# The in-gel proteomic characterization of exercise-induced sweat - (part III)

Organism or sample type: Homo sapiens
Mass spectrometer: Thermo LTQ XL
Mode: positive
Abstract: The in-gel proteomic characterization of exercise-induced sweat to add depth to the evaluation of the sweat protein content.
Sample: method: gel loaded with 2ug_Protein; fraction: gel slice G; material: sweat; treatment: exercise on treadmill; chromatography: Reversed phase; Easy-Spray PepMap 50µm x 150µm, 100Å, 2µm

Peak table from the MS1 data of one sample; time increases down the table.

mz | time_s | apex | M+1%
781.480 | 1660 | 1.4e5 | -
902.404 | 1660 | 1.2e5 | 79
951.445 | 1660 | 4.6e4 | 156
513.260 | 1668 | 2.1e5 | 49
882.441 | 1668 | 1.4e5 | 33
708.406 | 1668 | 9.1e4 | 45
443.235 | 1668 | 9.0e4 | -
720.832 | 1668 | 8.9e4 | -
409.034 | 1668 | 6.0e4 | -
759.396 | 1668 | 4.5e4 | -
1025.514 | 1675 | 5.6e4 | 57
712.373 | 1675 | 5.3e4 | 61
420.998 | 1675 | 4.9e4 | -
732.360 | 1675 | 4.5e4 | -
592.307 | 1683 | 8.9e4 | -
1047.496 | 1706 | 3.5e5 | 112
682.349 | 1706 | 2.0e5 | -
683.017 | 1706 | 6.2e4 | -
612.369 | 1706 | 6.1e4 | -
470.277 | 1706 | 5.7e4 | 54
551.298 | 1706 | 5.6e4 | -
939.549 | 1706 | 5.0e4 | -
912.403 | 1714 | 6.4e4 | -
583.547 | 1722 | 7.5e4 | 54
583.296 | 1722 | 6.3e4 | 114
730.383 | 1730 | 1.3e6 | 77
487.258 | 1730 | 9.0e5 | 74
485.270 | 1730 | 2.8e5 | -
519.275 | 1730 | 2.4e5 | -
747.386 | 1730 | 2.2e5 | 32
390.234 | 1730 | 1.9e5 | -
828.408 | 1730 | 1.8e5 | 38
876.428 | 1730 | 1.5e5 | -
584.338 | 1730 | 1.4e5 | -
715.324 | 1730 | 5.3e4 | -
713.380 | 1730 | 4.7e4 | -
581.635 | 1737 | 8.1e5 | 98
734.369 | 1737 | 8.7e4 | 65
841.407 | 1737 | 8.1e4 | 35
847.427 | 1737 | 5.1e4 | 89
551.820 | 1744 | 8.7e4 | 51
359.203 | 1744 | 5.6e4 | -
518.270 | 1744 | 5.0e4 | -
768.852 | 1752 | 6.2e4 | -
666.969 | 1760 | 4.3e4 | 120
513.751 | 1775 | 8.6e4 | 47
759.377 | 1775 | 7.1e4 | 20
587.787 | 1775 | 5.1e4 | -
883.422 | 1775 | 4.6e4 | 70
493.055 | 1783 | 1.2e5 | -
856.429 | 1783 | 5.2e4 | 47
546.993 | 1783 | 4.5e4 | -
682.106 | 1791 | 6.6e4 | 39
471.073 | 1791 | 5.2e4 | -
769.030 | 1799 | 5.7e5 | -
573.261 | 1799 | 4.8e5 | -
587.286 | 1799 | 1.0e5 | -
704.088 | 1799 | 7.2e4 | 31
623.012 | 1799 | 6.4e4 | 25
777.856 | 1799 | 5.2e4 | 96
581.284 | 1807 | 5.1e5 | 50
1161.561 | 1807 | 2.1e5 | 59
876.429 | 1807 | 2.1e5 | 43
747.386 | 1807 | 9.4e4 | 38
387.980 | 1807 | 4.6e4 | -
544.997 | 1815 | 8.0e4 | 17
513.313 | 1815 | 5.5e4 | -
608.961 | 1815 | 4.4e4 | -
1051.492 | 1815 | 4.4e4 | 135
521.827 | 1831 | 8.6e4 | -
1042.648 | 1831 | 8.2e4 | 48
642.416 | 1831 | 6.8e4 | -
963.936 | 1846 | 5.9e4 | 51
964.464 | 1862 | 4.1e5 | -
1039.499 | 1862 | 3.0e5 | 104
971.933 | 1862 | 2.5e5 | 103
913.904 | 1862 | 1.1e5 | 85
636.017 | 1878 | 5.7e4 | 112
1247.594 | 1886 | 4.9e4 | 145
906.408 | 1895 | 1.2e5 | 63
713.836 | 1895 | 8.0e4 | -
870.502 | 1895 | 6.4e4 | 38
967.444 | 1903 | 5.9e4 | -
791.359 | 1910 | 3.7e5 | -
677.352 | 1917 | 1.4e6 | 69
665.681 | 1917 | 1.4e5 | 159
905.906 | 1917 | 1.3e5 | -
575.296 | 1917 | 6.2e4 | -
822.407 | 1917 | 6.1e4 | 57
480.218 | 1917 | 4.8e4 | -
913.904 | 1925 | 9.4e5 | 97
628.309 | 1925 | 1.0e5 | 45
402.987 | 1925 | 1.0e5 | -
809.376 | 1925 | 7.7e4 | 39
963.935 | 1925 | 4.5e4 | 88
926.420 | 1932 | 4.5e4 | 89
685.827 | 1940 | 3.6e5 | 65
764.371 | 1940 | 1.7e5 | 127
1085.501 | 1940 | 7.2e4 | 57
941.923 | 1948 | 5.5e5 | 106
952.913 | 1948 | 6.3e4 | -
899.908 | 1948 | 6.3e4 | -
955.939 | 1957 | 1.3e7 | -
777.387 | 1957 | 1.8e6 | -
957.941 | 1957 | 1.3e6 | 6
637.627 | 1957 | 1.1e6 | -
690.355 | 1957 | 6.6e5 | -
890.471 | 1957 | 6.0e5 | -
958.441 | 1957 | 4.8e5 | -
390.143 | 1957 | 4.5e5 | -
974.911 | 1957 | 4.1e5 | -
447.254 | 1957 | 3.7e5 | -
948.931 | 1957 | 3.6e5 | 116
461.180 | 1957 | 3.3e5 | -
1021.405 | 1957 | 3.1e5 | -
908.321 | 1957 | 2.3e5 | -
1134.489 | 1957 | 1.7e5 | 91
1164.588 | 1957 | 1.7e5 | -
748.290 | 1957 | 1.6e5 | -
619.248 | 1957 | 1.6e5 | -
947.436 | 1957 | 1.5e5 | 34
1004.556 | 1957 | 1.2e5 | 33
638.962 | 1957 | 1.1e5 | -
617.287 | 1957 | 9.9e4 | -
875.922 | 1957 | 7.4e4 | 128
390.233 | 1957 | 7.0e4 | -
947.937 | 1957 | 5.9e4 | 86
759.375 | 1957 | 5.6e4 | -
1221.520 | 1957 | 5.1e4 | -
1088.493 | 1962 | 1.5e6 | 107
680.817 | 1962 | 1.2e5 | 61
716.682 | 1969 | 5.4e4 | -
1037.480 | 1977 | 4.4e4 | -
1207.238 | 1984 | 4.3e5 | 197
687.356 | 1984 | 2.6e5 | 64
905.932 | 1984 | 2.1e5 | 96
905.680 | 1984 | 1.3e5 | 170
1012.601 | 1984 | 6.0e4 | 57
791.851 | 1993 | 1.3e5 | -
760.388 | 1993 | 6.1e4 | -
1033.140 | 1993 | 5.4e4 | -
926.420 | 2009 | 1.8e5 | 103
969.935 | 2009 | 5.8e4 | 65
1017.920 | 2009 | 4.3e4 | -
738.038 | 2015 | 5.0e6 | 68
878.434 | 2015 | 9.0e5 | -
1107.056 | 2015 | 6.8e5 | -
779.366 | 2015 | 6.5e5 | -
1091.545 | 2015 | 4.2e5 | -
880.439 | 2015 | 8.7e4 | -
775.368 | 2015 | 7.1e4 | -
848.900 | 2015 | 6.7e4 | -
1022.020 | 2015 | 5.0e4 | -
742.710 | 2022 | 1.9e6 | 14
743.044 | 2022 | 1.3e6 | -
763.878 | 2029 | 8.2e4 | -
897.909 | 2035 | 3.1e7 | 94
777.387 | 2035 | 2.9e6 | 38
890.471 | 2035 | 1.2e6 | 50
908.898 | 2035 | 1.0e6 | 91
690.355 | 2035 | 9.4e5 | 38
1003.554 | 2035 | 7.5e5 | 60
447.254 | 2035 | 6.8e5 | -
905.346 | 2035 | 6.4e5 | 37
1018.430 | 2035 | 5.5e5 | 55
792.263 | 2035 | 5.2e5 | 29
916.882 | 2035 | 5.1e5 | 81
888.905 | 2035 | 5.0e5 | 98
919.890 | 2035 | 3.4e5 | 85
633.333 | 2035 | 3.3e5 | 27
910.389 | 2035 | 2.9e5 | -
598.941 | 2035 | 2.8e5 | 70
924.867 | 2035 | 2.6e5 | 101
877.353 | 2035 | 1.8e5 | -
764.268 | 2035 | 1.8e5 | -
862.390 | 2035 | 1.7e5 | -
928.373 | 2035 | 1.2e5 | -
691.827 | 2035 | 9.7e4 | -
747.716 | 2035 | 9.5e4 | -
390.234 | 2035 | 7.6e4 | -
777.892 | 2035 | 6.2e4 | -
1162.484 | 2035 | 5.6e4 | -
847.886 | 2035 | 4.5e4 | -
681.810 | 2042 | 6.7e4 | -
1022.522 | 2042 | 5.7e4 | 28
958.392 | 2049 | 1.3e5 | -
805.458 | 2065 | 3.1e5 | 41
584.641 | 2065 | 2.7e5 | -
1089.607 | 2065 | 1.4e5 | 68
545.306 | 2065 | 1.0e5 | -
876.458 | 2065 | 8.9e4 | -
686.817 | 2073 | 4.5e4 | 87
683.098 | 2081 | 4.8e4 | -
704.837 | 2089 | 5.3e5 | -
1103.971 | 2089 | 1.2e5 | 120
974.908 | 2097 | 2.2e5 | -
975.410 | 2097 | 1.2e5 | -
767.061 | 2112 | 1.5e5 | -
1014.959 | 2120 | 6.1e4 | -
800.393 | 2129 | 3.4e5 | 121
971.470 | 2129 | 2.6e5 | -
1043.515 | 2129 | 2.3e5 | 78
979.457 | 2129 | 6.7e4 | 108
1200.086 | 2129 | 5.9e4 | 128
1187.520 | 2153 | 4.4e5 | 126
805.924 | 2153 | 2.4e5 | -
720.347 | 2153 | 8.2e4 | -
792.016 | 2153 | 6.3e4 | 106
784.937 | 2153 | 4.7e4 | -
720.681 | 2153 | 4.4e4 | -
1198.510 | 2153 | 4.3e4 | -
1079.517 | 2161 | 1.3e6 | 69
1103.971 | 2161 | 1.9e5 | 109
964.471 | 2161 | 1.6e5 | -
1193.557 | 2161 | 1.4e5 | 69
1037.478 | 2161 | 5.6e4 | 87
1050.504 | 2169 | 5.4e5 | 109
1194.519 | 2169 | 1.2e5 | 163
1196.032 | 2169 | 8.0e4 | -
1061.494 | 2169 | 4.4e4 | 135
969.465 | 2178 | 2.6e5 | -
761.729 | 2186 | 8.1e5 | 38
955.929 | 2186 | 6.0e5 | 94
872.431 | 2186 | 5.9e5 | 109
1003.008 | 2186 | 2.4e5 | 101
763.065 | 2186 | 1.4e5 | -
756.390 | 2186 | 1.3e5 | -
883.422 | 2186 | 5.3e4 | -
736.388 | 2194 | 9.0e4 | -
994.508 | 2194 | 6.0e4 | -
767.725 | 2202 | 8.6e4 | -
691.876 | 2202 | 6.5e4 | 43
768.058 | 2202 | 5.4e4 | -
691.625 | 2202 | 4.6e4 | 102
766.736 | 2202 | 4.6e4 | -
876.436 | 2210 | 6.0e4 | 158
1051.025 | 2218 | 6.8e5 | -
893.471 | 2218 | 6.8e4 | -
959.481 | 2218 | 6.8e4 | 107
1038.477 | 2218 | 5.5e4 | -
928.439 | 2235 | 1.1e5 | 60
1087.526 | 2243 | 6.9e5 | 13
1108.005 | 2243 | 8.9e4 | -
1110.032 | 2250 | 4.3e5 | 122
964.471 | 2250 | 2.6e5 | -
1088.026 | 2250 | 2.4e5 | -
1207.574 | 2250 | 2.4e5 | 65
740.356 | 2250 | 2.2e5 | 109
1094.531 | 2250 | 1.2e5 | -
725.019 | 2250 | 8.5e4 | -
1058.013 | 2258 | 1.3e6 | 64
388.036 | 2258 | 4.6e5 | 11
1007.458 | 2258 | 2.0e5 | 41
907.449 | 2258 | 1.9e5 | -
432.000 | 2258 | 1.2e5 | 9
1076.483 | 2258 | 1.1e5 | -
425.983 | 2258 | 9.7e4 | 17
370.026 | 2258 | 6.4e4 | -
817.080 | 2258 | 6.3e4 | -
441.955 | 2258 | 6.0e4 | 24
1069.996 | 2258 | 5.3e4 | -
1189.563 | 2258 | 4.8e4 | 64
797.046 | 2258 | 4.6e4 | -
411.994 | 2258 | 4.5e4 | -
405.063 | 2258 | 4.4e4 | -
961.461 | 2266 | 8.0e5 | 61
961.659 | 2266 | 4.7e5 | 11
961.858 | 2266 | 3.8e5 | -
961.258 | 2266 | 3.6e5 | -
961.058 | 2266 | 1.6e5 | -
704.357 | 2266 | 1.2e5 | -
744.408 | 2266 | 4.5e4 | 99
1202.322 | 2266 | 4.4e4 | -
762.393 | 2275 | 3.6e5 | 14
762.727 | 2275 | 2.4e5 | -
763.061 | 2275 | 1.2e5 | -
1143.086 | 2275 | 5.4e4 | -
1168.050 | 2283 | 7.3e4 | -
969.936 | 2283 | 7.2e4 | 83
1168.552 | 2283 | 4.7e4 | -
985.070 | 2291 | 4.8e5 | -
984.670 | 2291 | 4.5e5 | 17
984.870 | 2291 | 4.3e5 | 10
984.470 | 2291 | 3.5e5 | 41
985.270 | 2291 | 3.1e5 | -
962.059 | 2291 | 2.2e5 | -
795.061 | 2291 | 2.0e5 | 131
1104.055 | 2291 | 8.1e4 | 157
1273.066 | 2291 | 5.4e4 | 36
980.447 | 2291 | 5.1e4 | 95
1027.563 | 2291 | 4.7e4 | -
685.712 | 2291 | 4.7e4 | -
932.198 | 2291 | 4.4e4 | 63
995.010 | 2299 | 4.1e5 | 72
1192.089 | 2299 | 6.0e4 | 163
971.461 | 2299 | 5.9e4 | 79
1100.022 | 2299 | 4.3e4 | -
410.018 | 2308 | 1.0e6 | 12
964.262 | 2308 | 1.0e6 | 11
964.462 | 2308 | 9.6e5 | 8
964.662 | 2308 | 7.4e5 | -
964.062 | 2308 | 6.9e5 | 42
964.862 | 2308 | 4.8e5 | -
1095.975 | 2308 | 3.4e5 | 123
839.693 | 2308 | 2.7e5 | -
839.442 | 2308 | 2.6e5 | 16
1205.076 | 2308 | 2.3e5 | 89
835.938 | 2308 | 1.6e5 | -
962.259 | 2308 | 1.5e5 | -
839.191 | 2308 | 1.4e5 | 64
1203.575 | 2308 | 1.2e5 | 247
839.943 | 2308 | 1.2e5 | -
835.688 | 2308 | 1.2e5 | 130
837.751 | 2308 | 8.2e4 | 81
1201.574 | 2308 | 7.7e4 | -
903.183 | 2308 | 6.7e4 | 81
967.259 | 2308 | 5.8e4 | 43
604.290 | 2308 | 5.0e4 | -
769.322 | 2316 | 7.6e4 | -
787.407 | 2324 | 1.3e5 | 148
805.458 | 2324 | 6.0e4 | 40
987.472 | 2332 | 4.9e5 | 14
987.872 | 2332 | 4.5e5 | -
987.673 | 2332 | 4.5e5 | 5
987.272 | 2332 | 3.2e5 | 41
988.073 | 2332 | 3.0e5 | -
1134.030 | 2332 | 2.9e5 | -
1133.780 | 2332 | 2.8e5 | 69
1097.475 | 2332 | 1.4e5 | -
1133.278 | 2332 | 1.2e5 | -
987.072 | 2332 | 8.4e4 | -
932.447 | 2332 | 7.5e4 | -
913.461 | 2332 | 5.4e4 | -
1242.594 | 2332 | 4.6e4 | 123
973.514 | 2340 | 4.8e5 | 118
1110.031 | 2340 | 1.4e5 | 119
740.356 | 2340 | 6.6e4 | 121
1162.794 | 2357 | 4.4e4 | -
831.940 | 2365 | 8.0e5 | 72
832.190 | 2365 | 7.9e5 | -
831.690 | 2365 | 4.4e5 | 70
903.437 | 2365 | 9.8e4 | -
827.935 | 2365 | 9.6e4 | -
835.443 | 2374 | 1.4e6 | 73
835.694 | 2374 | 1.3e6 | -
835.193 | 2374 | 6.3e5 | -
836.194 | 2374 | 5.6e5 | -
1023.055 | 2374 | 3.2e5 | 101
988.017 | 2374 | 2.8e5 | 114
1009.042 | 2374 | 2.3e5 | 28
831.189 | 2374 | 1.5e5 | -
1013.523 | 2374 | 1.3e5 | -
1009.544 | 2374 | 1.3e5 | 16
830.939 | 2374 | 1.3e5 | 151
1113.924 | 2374 | 1.2e5 | 20
827.686 | 2374 | 9.0e4 | 58
779.951 | 2374 | 7.8e4 | 68
1209.602 | 2374 | 6.8e4 | 58
1114.590 | 2374 | 6.8e4 | -
605.303 | 2374 | 6.4e4 | -
994.507 | 2374 | 6.1e4 | -
945.130 | 2374 | 4.4e4 | -
1108.550 | 2374 | 4.3e4 | -
1137.286 | 2381 | 2.5e5 | -
1137.035 | 2381 | 1.7e5 | 157
836.689 | 2398 | 1.1e5 | -
1166.548 | 2398 | 1.0e5 | -
946.466 | 2398 | 9.3e4 | -
839.940 | 2398 | 9.0e4 | -
840.190 | 2398 | 8.5e4 | -
1166.298 | 2398 | 7.4e4 | 101
1167.048 | 2398 | 4.9e4 | -
908.487 | 2406 | 6.3e5 | -
943.966 | 2406 | 2.1e5 | 129
1037.479 | 2406 | 1.5e5 | -
888.466 | 2406 | 1.3e5 | -
1037.539 | 2406 | 9.7e4 | -
964.947 | 2406 | 6.6e4 | 72
1037.977 | 2406 | 5.4e4 | -
866.954 | 2422 | 1.0e5 | -
1193.767 | 2431 | 9.7e4 | 72
1193.517 | 2431 | 8.1e4 | 127
862.141 | 2439 | 9.4e4 | -
756.897 | 2439 | 8.8e4 | -
832.187 | 2448 | 6.2e5 | 64
832.437 | 2448 | 5.7e5 | 2
1023.486 | 2448 | 1.9e5 | -
832.938 | 2448 | 1.9e5 | -
1023.819 | 2448 | 1.2e5 | -
1109.247 | 2448 | 8.4e4 | -
1001.533 | 2448 | 7.0e4 | 116
1109.915 | 2448 | 4.9e4 | -
1087.575 | 2472 | 4.3e5 | -
1087.977 | 2472 | 4.2e5 | 94
771.911 | 2472 | 1.3e5 | -
812.396 | 2472 | 4.8e4 | -
813.065 | 2472 | 4.6e4 | -
899.449 | 2505 | 7.0e5 | 97
1118.555 | 2505 | 6.0e5 | 131
1127.068 | 2505 | 1.5e5 | 101
